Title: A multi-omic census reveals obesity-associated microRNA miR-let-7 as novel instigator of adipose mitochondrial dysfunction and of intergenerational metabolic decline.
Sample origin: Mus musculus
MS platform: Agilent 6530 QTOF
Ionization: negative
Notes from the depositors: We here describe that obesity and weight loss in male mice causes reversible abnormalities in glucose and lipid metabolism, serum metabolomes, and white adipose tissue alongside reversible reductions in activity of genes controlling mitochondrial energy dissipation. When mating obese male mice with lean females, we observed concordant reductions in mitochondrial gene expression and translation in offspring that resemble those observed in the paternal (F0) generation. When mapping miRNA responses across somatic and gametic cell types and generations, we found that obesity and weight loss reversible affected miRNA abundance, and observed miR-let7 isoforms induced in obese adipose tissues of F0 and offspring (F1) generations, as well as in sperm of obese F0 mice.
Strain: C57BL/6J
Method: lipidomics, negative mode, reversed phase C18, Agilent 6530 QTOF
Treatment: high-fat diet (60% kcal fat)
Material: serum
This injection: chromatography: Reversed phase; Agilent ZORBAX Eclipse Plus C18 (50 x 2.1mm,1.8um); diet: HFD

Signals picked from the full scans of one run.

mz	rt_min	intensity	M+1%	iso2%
422.146	3.35	1.6e3	-	-
495.273	3.36	2.5e3	27	-
572.438	3.36	2.3e3	47	-
233.033	3.36	1.6e3	-	-
433.258	3.36	1.5e3	-	-
333.279	3.38	2.5e3	-	-
415.309	3.38	1.7e3	-	-
283.042	3.38	1.6e3	-	-
747.470	3.38	1.4e3	44	-
113.075	3.39	2.9e3	-	-
671.452	3.39	2.2e3	70	-
490.285	3.39	1.1e3	-	-
130.948	3.40	2.1e3	-	-
217.127	3.40	1.6e3	-	-
267.237	3.40	1.5e3	-	-
300.013	3.40	1.1e3	-	-
592.440	3.41	1.6e3	-	-
277.188	3.42	1.9e3	-	-
335.038	3.42	1.3e3	-	-
686.465	3.42	1.3e3	-	-
638.441	3.43	2.6e3	50	-
305.228	3.43	1.8e3	-	-
217.124	3.43	1.6e3	-	-
158.942	3.43	1.5e3	-	-
471.274	3.44	2.7e3	28	-
254.224	3.44	1.4e3	-	-
952.508	3.44	1.4e3	63	-
1024.507	3.45	1.6e3	55	-
311.177	3.46	1.4e3	-	-
146.973	3.46	1.3e3	-	-
155.004	3.47	1.3e3	-	-
369.303	3.47	1.3e3	-	-
255.363	3.47	1.2e3	-	-
621.441	3.47	1.2e3	-	-
687.462	3.48	1.1e3	-	-
401.135	3.49	1.4e3	-	-
373.014	3.50	1.5e3	-	-
684.887	3.50	1.4e3	103	-
687.455	3.50	1.3e3	-	-
277.192	3.50	1.1e3	-	-
762.532	3.50	1.2e3	-	-
703.448	3.51	1.3e3	49	-
417.325	3.51	1.1e3	-	-
377.268	3.52	1.3e3	-	-
305.223	3.53	1.6e3	-	-
158.942	3.53	1.4e3	-	-
738.460	3.53	1.2e3	48	-
639.414	3.54	1.6e3	52	-
659.427	3.54	1.2e3	55	-
155.007	3.55	1.4e3	-	-
223.143	3.55	1.4e3	-	-
219.010	3.55	1.2e3	-	-
171.101	3.55	1.2e3	-	-
849.570	3.55	1.1e3	61	-
283.039	3.55	1.1e3	-	-
628.439	3.55	1.4e3	-	-
627.429	3.56	2.1e3	-	-
146.977	3.56	1.1e3	-	-
270.255	3.56	1.1e3	-	-
197.054	3.58	1.7e3	-	-
195.084	3.58	1.4e3	-	-
219.014	3.60	1.2e3	-	-
700.481	3.61	2.8e3	54	19
423.149	3.61	1.6e3	-	-
285.187	3.62	1.2e3	-	-
340.127	3.62	1.1e3	-	-
630.478	3.63	1.4e3	-	-
300.011	3.63	1.2e3	-	-
417.321	3.63	1.2e3	-	-
101.938	3.64	1.8e3	-	-
203.030	3.64	1.1e3	-	-
239.097	3.65	2.8e3	-	-
357.283	3.65	2.7e3	32	-
709.023	3.65	1.6e3	-	-
439.283	3.65	1.1e3	-	-
423.314	3.65	2.0e3	28	-
155.005	3.65	1.6e3	-	-
1647.983	3.65	1.2e3	-	-
146.976	3.66	1.2e3	-	-
224.029	3.67	2.6e3	-	-
225.013	3.67	1.7e3	-	-
401.138	3.68	1.5e3	-	-
359.001	3.68	1.4e3	-	-
792.547	3.68	1.3e3	55	-
693.281	3.69	3.0e3	33	-
677.437	3.69	2.0e3	46	-
317.289	3.69	1.3e3	-	-
501.245	3.70	2.2e3	-	-
669.458	3.70	1.9e3	57	-
425.288	3.70	1.7e3	-	-
851.270	3.70	1.3e3	-	-
1204.262	3.70	1.2e3	40	-
643.422	3.70	1.2e3	-	-
605.262	3.70	3.3e3	40	-
368.248	3.70	3.0e3	-	-
687.264	3.70	3.0e3	36	-
395.282	3.70	2.1e3	-	-
769.265	3.70	1.8e3	38	-
775.285	3.70	1.5e3	-	-
583.249	3.70	1.4e3	-	-
